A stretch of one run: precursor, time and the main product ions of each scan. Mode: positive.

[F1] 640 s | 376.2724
++++ (> 60 %):
339.2200
+++ (25–60 %):
112.0271 / 131.0021 / 223.0493 / 244.1510 / 321.2091
++ (5–25 %):
112.9930 / 121.1010 / 131.0838 / 135.1154 / 149.0142 / 224.0575 / 227.0402 / 227.0912 / 293.1766 / 311.1898 / 312.1874 / 322.2153 / 329.2010 / 337.2146 / 340.2278 / 357.2326

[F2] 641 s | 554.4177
++++ (> 60 %):
112.0268 / 244.1500
+++ (25–60 %):
223.0490 / 321.2088 / 339.2205 / 376.2734 / 376.7729
++ (5–25 %):
95.0862 / 131.0015 / 149.0104 / 151.0035 / 197.1204 / 207.1311 / 243.1374 / 299.1883 / 322.2191 / 340.2229 / 357.2356 / 375.7843 / 377.2727 / 413.2661 / 464.2220

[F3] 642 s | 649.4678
++++ (> 60 %):
321.2070 / 339.2198
++ (5–25 %):
206.1135 / 290.1591 / 293.1818 / 311.1877 / 320.2102 / 322.2095 / 323.2193 / 323.2659 / 334.1554 / 340.2262 / 357.2276 / 360.2315 / 395.2493 / 396.2431 / 453.8225 / 534.1456 / 622.0319 / 647.4361 / 649.4587 / 649.4663

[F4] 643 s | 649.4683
++++ (> 60 %):
321.2094 / 339.2193
+++ (25–60 %):
311.1847 / 322.2107
++ (5–25 %):
120.0865 / 230.2299 / 233.1654 / 272.1282 / 293.1790 / 325.2096 / 329.1975 / 337.2014 / 340.2212 / 343.1943 / 348.0931 / 357.2267 / 379.2848 / 395.2355 / 460.7680 / 576.7217 / 647.4155 / 649.4691

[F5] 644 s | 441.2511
++++ (> 60 %):
321.2102 / 339.2206
+++ (25–60 %):
340.2220 / 357.2224
++ (5–25 %):
112.0852 / 149.0071 / 177.0399 / 178.0157 / 183.0562 / 207.0432 / 213.0337 / 255.1967 / 265.2579 / 275.1207 / 282.9731 / 317.1972 / 319.1877 / 322.2067 / 329.3089 / 341.2231 / 404.2357 / 422.2788

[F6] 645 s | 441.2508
++++ (> 60 %):
321.2072 / 339.2188
++ (5–25 %):
107.0030 / 164.9941 / 178.0198 / 218.9979 / 230.0820 / 247.0661 / 258.8372 / 299.1953 / 319.3276 / 322.2139 / 323.2087 / 324.2423 / 337.2009 / 340.2223 / 343.1913 / 355.1765 / 357.2327 / 359.2501 / 384.2539 / 390.2853

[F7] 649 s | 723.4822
++++ (> 60 %):
367.1928
+++ (25–60 %):
368.1952
++ (5–25 %):
329.2501 / 369.2061 / 373.2108 / 701.4639
+ (≤ 5 %):
135.1109 / 147.1167 / 155.0943 / 164.1490 / 198.1313 / 215.1653 / 234.0292 / 252.1790 / 314.2056 / 374.2121 / 385.2055 / 390.7493 / 398.6650 / 437.2549 / 558.2654 / 702.4519

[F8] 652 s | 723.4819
++++ (> 60 %):
367.1923
++ (5–25 %):
137.0261 / 149.1371 / 192.0775 / 213.1470 / 275.0612 / 337.2041 / 339.2202 / 343.1891 / 349.2041 / 365.2625 / 368.1955 / 368.2289 / 369.2032 / 370.2028 / 371.1730 / 371.2104 / 373.2098 / 374.2070 / 379.2833 / 419.1257 / 721.4901

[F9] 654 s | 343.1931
++++ (> 60 %):
319.1935 / 337.2040 / 343.1934
+++ (25–60 %):
338.2053
++ (5–25 %):
95.0868 / 97.9681 / 105.0031 / 111.9854 / 119.0115 / 131.0871 / 149.1349 / 193.0505 / 234.9922 / 238.0837 / 263.1357 / 317.1805 / 320.1936 / 321.2014 / 323.1960 / 339.2098 / 340.2437 / 341.1644

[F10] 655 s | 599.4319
++++ (> 60 %):
319.1933 / 337.2043
++ (5–25 %):
320.1948 / 338.2085 / 355.2143
+ (≤ 5 %):
339.2106

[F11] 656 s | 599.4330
++++ (> 60 %):
319.1935 / 337.2041
++ (5–25 %):
320.1985 / 338.2071 / 355.2156
+ (≤ 5 %):
303.2136 / 317.1806 / 321.1962 / 321.2220 / 339.2082 / 356.2198

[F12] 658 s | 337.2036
++++ (> 60 %):
170.9957 / 319.1924 / 337.2051
+++ (25–60 %):
132.9965 / 140.9893 / 148.9918 / 153.0193 / 154.9969 / 156.9749 / 156.9990 / 167.0335 / 168.9959 / 174.9899 / 181.0338 / 184.9849 / 185.0109 / 189.0080 / 197.0082 / 223.0287 / 225.0410
++ (5–25 %):
239.0568 / 333.1279

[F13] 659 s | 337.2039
++++ (> 60 %):
170.9961 / 185.0099 / 319.1935 / 337.2034
+++ (25–60 %):
130.9983 / 140.9939 / 142.9986 / 150.9797 / 152.9960 / 154.9978 / 157.0129 / 165.0204 / 167.0034 / 167.0365 / 169.0088 / 174.9886 / 182.9915 / 184.9867 / 186.9887 / 189.0080 / 199.0015 / 211.0196

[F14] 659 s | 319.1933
++++ (> 60 %):
319.1945
++ (5–25 %):
91.0569 / 105.0663 / 110.9728 / 119.0192 / 128.9879 / 133.0306 / 133.1000 / 145.1046 / 161.1261 / 167.0352 / 175.1546 / 181.0235 / 189.1686 / 191.0005 / 209.0266 / 220.1154 / 221.0880 / 263.2325 / 264.1472 / 267.1151 / 303.1995

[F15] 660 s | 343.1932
++++ (> 60 %):
319.1921 / 337.2015
+++ (25–60 %):
343.1897
++ (5–25 %):
97.9644 / 104.9963 / 109.0279 / 123.1136 / 132.9794 / 133.1025 / 147.1149 / 189.1594 / 209.0893 / 214.1010 / 257.1364 / 271.1309 / 287.1327 / 304.2124 / 320.1931 / 321.2264 / 338.2058 / 339.2264 / 341.1945

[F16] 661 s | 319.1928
++++ (> 60 %):
319.1937
++ (5–25 %):
95.0852 / 97.9661 / 106.0683 / 109.0985 / 117.0698 / 123.1172 / 133.1011 / 138.0296 / 143.0016 / 153.0548 / 154.0288 / 161.1276 / 165.0235 / 165.1653 / 187.0576 / 199.0742 / 199.1051 / 208.0637 / 230.8613 / 281.1360 / 299.1290

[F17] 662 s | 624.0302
++++ (> 60 %):
622.0278
++ (5–25 %):
343.1928 / 540.0039
+ (≤ 5 %):
344.1980 / 393.9680 / 455.9884 / 475.9908 / 477.9891 / 541.0043 / 558.0151 / 624.0309

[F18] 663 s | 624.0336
++++ (> 60 %):
622.0287
++ (5–25 %):
343.1935 / 540.0053
+ (≤ 5 %):
393.9704 / 455.9857 / 475.9907 / 477.9896 / 558.0153 / 624.0327

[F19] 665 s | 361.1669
++++ (> 60 %):
319.1941 / 337.2032
++ (5–25 %):
119.0159 / 131.0025 / 138.0063 / 138.1000 / 148.9793 / 155.0062 / 186.9869 / 189.0034 / 190.9905 / 203.0108 / 211.0244 / 223.0319 / 228.9151 / 238.0561 / 320.1984 / 338.2055 / 339.2137 / 340.2103 / 341.2138 / 355.2076

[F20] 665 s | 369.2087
++++ (> 60 %):
369.2115
+++ (25–60 %):
367.1913
++ (5–25 %):
91.0551 / 95.0830 / 105.0052 / 105.0705 / 107.0874 / 110.9741 / 230.0739 / 250.0817 / 251.9642 / 271.0590 / 287.9935 / 299.1225 / 309.9656 / 321.2081 / 323.2073 / 334.1629 / 337.2033 / 341.1990 / 355.9659 / 367.2213

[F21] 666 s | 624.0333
++++ (> 60 %):
622.0289
++ (5–25 %):
477.9878 / 540.0062
+ (≤ 5 %):
343.1938 / 393.9698 / 413.9741 / 455.9876 / 475.9944 / 541.0061 / 558.0164 / 624.0328

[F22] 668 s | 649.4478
++++ (> 60 %):
367.1935 / 369.2097
+++ (25–60 %):
368.1953
++ (5–25 %):
227.0611 / 231.0641 / 233.1167 / 245.0620 / 263.0713 / 291.1227 / 319.2003 / 334.1917 / 343.1936 / 358.2285 / 370.2150 / 371.1808 / 385.2034 / 387.2257 / 472.2752 / 497.0056 / 611.4448 / 629.4543 / 631.4684

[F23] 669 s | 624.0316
++++ (> 60 %):
622.0283
++ (5–25 %):
540.0053
+ (≤ 5 %):
343.1932 / 393.9696 / 413.9748 / 415.9717 / 455.9852 / 475.9926 / 477.9875 / 558.0145 / 624.0340

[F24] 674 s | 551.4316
++++ (> 60 %):
295.1958 / 313.2030 / 331.2139
+++ (25–60 %):
314.2055
++ (5–25 %):
167.1381 / 194.9957 / 257.2457 / 285.3380 / 294.8219 / 296.1990 / 315.2011 / 320.2164 / 333.2171 / 337.2044 / 349.2245 / 372.7620 / 382.3094 / 387.1147 / 425.3145 / 478.3133 / 497.2740 / 506.3578

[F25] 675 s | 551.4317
++++ (> 60 %):
295.1938 / 313.2047 / 331.2141
+++ (25–60 %):
257.2477 / 294.2266 / 332.2173
++ (5–25 %):
109.0882 / 163.0137 / 258.2435 / 280.9378 / 285.2191 / 293.1925 / 296.1953 / 303.3365 / 314.2074 / 343.2004 / 350.2236 / 403.7115 / 413.8470 / 506.3604 / 549.3992 / 551.4397

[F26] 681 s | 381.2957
++++ (> 60 %):
295.1920 / 313.2060
+++ (25–60 %):
331.2137
++ (5–25 %):
98.1146 / 137.0982 / 193.0357 / 221.1122 / 229.0294 / 231.1335 / 231.1758 / 238.1726 / 251.1317 / 277.0864 / 279.2199 / 314.2164 / 315.2281 / 319.1999 / 325.2085 / 332.2168 / 337.1910 / 342.2364 / 360.2445

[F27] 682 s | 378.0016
++++ (> 60 %):
313.2007
+++ (25–60 %):
295.1921 / 314.2054 / 331.2121
++ (5–25 %):
99.0889 / 105.0724 / 109.1463 / 128.9889 / 162.0368 / 166.0078 / 170.9978 / 199.0038 / 278.9763 / 282.0946 / 296.1891 / 315.2354 / 325.1899 / 333.2134 / 336.2173 / 337.2059 / 343.1922 / 351.1666

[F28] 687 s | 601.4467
++++ (> 60 %):
319.1921 / 337.2007
+++ (25–60 %):
321.2057 / 338.2077 / 339.2161
++ (5–25 %):
275.0512 / 303.2135 / 306.0987 / 312.8699 / 320.2013 / 320.3987 / 322.2243 / 335.1782 / 340.0268 / 340.2329 / 343.1920 / 344.2103 / 357.2294 / 403.2838 / 412.7791 / 506.3474 / 594.2789

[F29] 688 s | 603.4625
++++ (> 60 %):
339.2187
+++ (25–60 %):
319.1917 / 321.2088 / 337.2016
++ (5–25 %):
320.1948 / 322.2155 / 338.2055 / 340.2218 / 341.2248 / 357.2303
+ (≤ 5 %):
185.1923 / 258.1107 / 306.2345 / 320.7337 / 321.1437 / 323.2142 / 323.2384 / 325.2078 / 341.2529 / 345.2117 / 355.2085 / 358.2321

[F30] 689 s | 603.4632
++++ (> 60 %):
321.2096 / 339.2196
++ (5–25 %):
319.1935 / 322.2120 / 337.2036 / 338.2062 / 340.2226 / 357.2302 / 358.2341
+ (≤ 5 %):
320.1959 / 323.2109 / 325.1983 / 341.2255

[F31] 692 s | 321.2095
++++ (> 60 %):
321.2064
+++ (25–60 %):
109.1048 / 149.1343 / 163.1438 / 177.1622
++ (5–25 %):
97.0668 / 110.9712 / 111.1160 / 119.0181 / 121.1024 / 137.1333 / 142.9955 / 147.0096 / 153.1296 / 169.0709 / 191.1833 / 205.1888 / 227.2020 / 247.2520 / 251.1214 / 255.1713 / 319.2457

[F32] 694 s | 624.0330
++++ (> 60 %):
622.0281
++ (5–25 %):
477.9875 / 540.0070
+ (≤ 5 %):
393.9704 / 413.9746 / 455.9866 / 475.9937 / 558.0143 / 624.0324

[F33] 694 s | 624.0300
++++ (> 60 %):
622.0285
++ (5–25 %):
477.9880 / 540.0047
+ (≤ 5 %):
331.9544 / 393.9698 / 455.9854 / 475.9920 / 558.0147 / 624.0301

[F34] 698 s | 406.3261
++++ (> 60 %):
321.2091 / 339.2184
+++ (25–60 %):
322.2136 / 337.2047 / 340.2182 / 357.2317
++ (5–25 %):
102.0930 / 184.0740 / 185.0082 / 205.0757 / 261.1251 / 264.2681 / 297.2212 / 333.2407 / 338.2386 / 342.2326 / 345.2879 / 358.2353 / 360.3344 / 361.3238 / 371.2229 / 404.3476

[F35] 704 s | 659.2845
++++ (> 60 %):
659.2885
++ (5–25 %):
181.0233 / 230.9975 / 238.9443 / 251.1118 / 260.9547 / 305.0898 / 309.1266 / 321.9681 / 336.1718 / 350.1234 / 401.9141 / 419.1722 / 434.3259 / 436.7290 / 472.8029 / 479.3381 / 487.7538 / 520.8988 / 528.3747 / 556.8320 / 572.7090

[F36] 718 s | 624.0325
++++ (> 60 %):
622.0287
++ (5–25 %):
477.9885 / 540.0060
+ (≤ 5 %):
393.9700 / 415.9716 / 455.9865 / 475.9925 / 541.0087 / 558.0159 / 624.0325

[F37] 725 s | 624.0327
++++ (> 60 %):
622.0279
++ (5–25 %):
477.9876 / 540.0045
+ (≤ 5 %):
331.9528 / 393.9690 / 413.9748 / 455.9877 / 475.9938 / 558.0162 / 624.0353

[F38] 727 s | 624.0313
++++ (> 60 %):
622.0286
++ (5–25 %):
477.9875 / 540.0054
+ (≤ 5 %):
393.9698 / 415.9723 / 455.9874 / 475.9939 / 541.0064 / 558.0155 / 624.0320

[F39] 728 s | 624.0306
++++ (> 60 %):
622.0287
++ (5–25 %):
540.0052
+ (≤ 5 %):
393.9693 / 415.9698 / 455.9871 / 475.9927 / 477.9887 / 541.0088 / 558.0138 / 624.0338

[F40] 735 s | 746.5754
++++ (> 60 %):
184.0723
+++ (25–60 %):
603.5287 / 605.5493
++ (5–25 %):
124.9704 / 137.1358 / 179.1728 / 185.0675 / 186.0704 / 263.2297 / 309.3004 / 341.3205 / 437.1180 / 463.2538 / 508.3619 / 522.6132 / 548.6678 / 553.6063 / 604.5297 / 606.5417 / 653.8234 / 684.4893 / 707.3582

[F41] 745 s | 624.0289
++++ (> 60 %):
622.0284
++ (5–25 %):
477.9879 / 540.0060
+ (≤ 5 %):
331.9535 / 393.9712 / 413.9758 / 455.9879 / 475.9935 / 541.0123 / 558.0154 / 624.0319

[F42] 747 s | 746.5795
++++ (> 60 %):
184.0730
++ (5–25 %):
185.0769 / 374.7129 / 603.5314 / 604.5336 / 605.5506 / 606.5408 / 607.5468 / 662.4282 / 746.5897
+ (≤ 5 %):
96.0889 / 109.1028 / 137.1333 / 203.1782 / 204.0813 / 309.3142 / 432.8755 / 447.2911 / 560.2097 / 621.4016 / 669.0551 / 737.4934

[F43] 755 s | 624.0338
++++ (> 60 %):
622.0289
++ (5–25 %):
477.9881 / 540.0045
+ (≤ 5 %):
331.9536 / 393.9698 / 413.9749 / 455.9855 / 475.9918 / 541.0103 / 558.0130 / 624.0316

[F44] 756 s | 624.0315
++++ (> 60 %):
622.0280
++ (5–25 %):
477.9878 / 540.0046
+ (≤ 5 %):
393.9699 / 413.9771 / 415.9723 / 455.9861 / 475.9940 / 558.0141 / 624.0314

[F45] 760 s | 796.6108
++++ (> 60 %):
184.0735
++ (5–25 %):
347.1062 / 603.5554 / 654.5472 / 655.5565 / 794.5956 / 794.6370 / 796.6064
+ (≤ 5 %):
109.1019 / 123.1129 / 125.0014 / 143.0836 / 264.2574 / 506.3552 / 516.3079 / 516.4255 / 543.5120 / 625.5461 / 637.5394 / 652.5424 / 726.5591 / 782.5634

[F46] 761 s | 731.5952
++++ (> 60 %):
184.0726
++ (5–25 %):
109.1007 / 124.0266 / 166.0696 / 174.9883 / 185.0793 / 264.2727 / 272.2563 / 283.2846 / 301.1987 / 339.2911 / 345.0625 / 371.7639 / 399.9975 / 445.3617 / 455.2694 / 457.1355 / 554.5143 / 589.5319 / 590.5607 / 591.5662 / 672.4828

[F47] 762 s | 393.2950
++++ (> 60 %):
393.2947
+++ (25–60 %):
162.9481
++ (5–25 %):
98.9860 / 124.9946 / 147.0033 / 170.9932 / 173.0124 / 184.0715 / 184.8856 / 186.8836 / 201.9348 / 221.0229 / 223.0336 / 226.1055 / 259.8308 / 261.1510 / 261.9006 / 264.2692 / 294.7880 / 341.7359 / 364.2504 / 371.7752

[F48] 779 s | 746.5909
++++ (> 60 %):
184.0735
+++ (25–60 %):
603.5325
++ (5–25 %):
109.0991 / 125.0005 / 135.1317 / 185.0756 / 385.2750 / 604.5374 / 605.5481 / 607.5764 / 746.5859
+ (≤ 5 %):
104.1057 / 105.0704 / 125.1417 / 149.1310 / 167.1741 / 173.1371 / 238.0284 / 310.2984 / 606.5396 / 622.0316 / 676.4106

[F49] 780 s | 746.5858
++++ (> 60 %):
184.0735
+++ (25–60 %):
603.5322
++ (5–25 %):
342.3135 / 385.2792 / 466.3424 / 604.5339 / 605.5458 / 606.5572 / 607.5674 / 746.5768
+ (≤ 5 %):
97.1001 / 120.9779 / 124.0110 / 133.0965 / 135.1203 / 185.0772 / 205.0234 / 225.9168 / 267.2792 / 479.3380 / 540.0074 / 606.2803

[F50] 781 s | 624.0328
++++ (> 60 %):
622.0286
++ (5–25 %):
540.0041
+ (≤ 5 %):
393.9699 / 455.9857 / 475.9920 / 477.9873 / 541.0067 / 558.0129 / 624.0285

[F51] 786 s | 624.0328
++++ (> 60 %):
622.0291
++ (5–25 %):
393.9692 / 477.9863 / 540.0056 / 558.0177
+ (≤ 5 %):
413.9753 / 415.9737 / 455.9879 / 475.9924 / 541.0086 / 624.0343

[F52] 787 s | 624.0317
++++ (> 60 %):
622.0286
++ (5–25 %):
540.0043
+ (≤ 5 %):
393.9677 / 455.9841 / 475.9914 / 477.9886 / 558.0170 / 624.0302

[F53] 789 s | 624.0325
++++ (> 60 %):
622.0280
++ (5–25 %):
477.9875 / 540.0048
+ (≤ 5 %):
393.9691 / 455.9867 / 475.9930 / 541.0042 / 558.0162 / 624.0324

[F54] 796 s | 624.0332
++++ (> 60 %):
622.0289
++ (5–25 %):
477.9883 / 540.0056
+ (≤ 5 %):
393.9693 / 415.9729 / 455.9856 / 475.9938 / 558.0164 / 624.0325

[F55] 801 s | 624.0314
++++ (> 60 %):
622.0281
++ (5–25 %):
540.0049
+ (≤ 5 %):
393.9688 / 413.9768 / 415.9735 / 455.9876 / 475.9934 / 477.9897 / 541.0064 / 558.0156 / 624.0343

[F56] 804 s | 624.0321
++++ (> 60 %):
622.0283
++ (5–25 %):
540.0044
+ (≤ 5 %):
393.9675 / 413.9769 / 415.9758 / 455.9850 / 475.9955 / 477.9875 / 541.0056 / 558.0170 / 624.0323

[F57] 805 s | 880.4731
++++ (> 60 %):
305.9789
++ (5–25 %):
102.0990 / 184.0700 / 203.0221 / 218.0357 / 246.9223 / 257.9558 / 263.2326 / 289.9922 / 303.9893 / 306.9761 / 307.9795 / 335.2584 / 478.3538 / 503.3123 / 504.3150 / 518.3355 / 538.1826 / 626.2609 / 780.5391 / 810.5977 / 880.4692

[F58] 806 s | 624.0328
++++ (> 60 %):
622.0287
++ (5–25 %):
477.9874 / 540.0045
+ (≤ 5 %):
331.9536 / 393.9699 / 413.9776 / 455.9851 / 475.9878 / 558.0170 / 624.0344

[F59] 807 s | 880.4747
++++ (> 60 %):
305.9804
++ (5–25 %):
102.0929 / 104.1078 / 184.0765 / 185.0867 / 188.8120 / 283.0143 / 284.8207 / 289.9930 / 303.9807 / 306.9835 / 307.9900 / 376.0277 / 509.2570 / 527.1769 / 575.4868 / 607.4065 / 624.5060 / 780.5469 / 794.5430 / 810.5775 / 880.4689

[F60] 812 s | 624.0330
++++ (> 60 %):
622.0289
++ (5–25 %):
477.9878 / 540.0054 / 558.0137
+ (≤ 5 %):
351.9579 / 393.9705 / 413.9750 / 415.9713 / 455.9869 / 475.9916 / 624.0306

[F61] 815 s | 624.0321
++++ (> 60 %):
622.0281
++ (5–25 %):
477.9907 / 540.0058
+ (≤ 5 %):
393.9695 / 413.9734 / 415.9731 / 455.9859 / 475.9944 / 541.0062 / 558.0160 / 624.0312

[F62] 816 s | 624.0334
++++ (> 60 %):
622.0288
++ (5–25 %):
477.9872 / 540.0038 / 558.0130
+ (≤ 5 %):
393.9693 / 415.9713 / 455.9857 / 475.9966 / 624.0293

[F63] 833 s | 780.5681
++++ (> 60 %):
184.0719
+++ (25–60 %):
387.2874
++ (5–25 %):
91.0531 / 97.0650 / 146.9808 / 147.9836 / 167.1047 / 313.2432 / 356.3512 / 386.2746 / 388.2963 / 389.2949 / 575.5077 / 597.4782 / 598.4902 / 637.5436 / 637.5508 / 640.5635 / 641.5380 / 643.5870 / 721.4723 / 780.5611

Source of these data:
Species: Mus musculus
Instrument: maXis
Preparation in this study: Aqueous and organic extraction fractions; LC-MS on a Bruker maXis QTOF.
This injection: extract: aqueous
Title: Mouse dataset
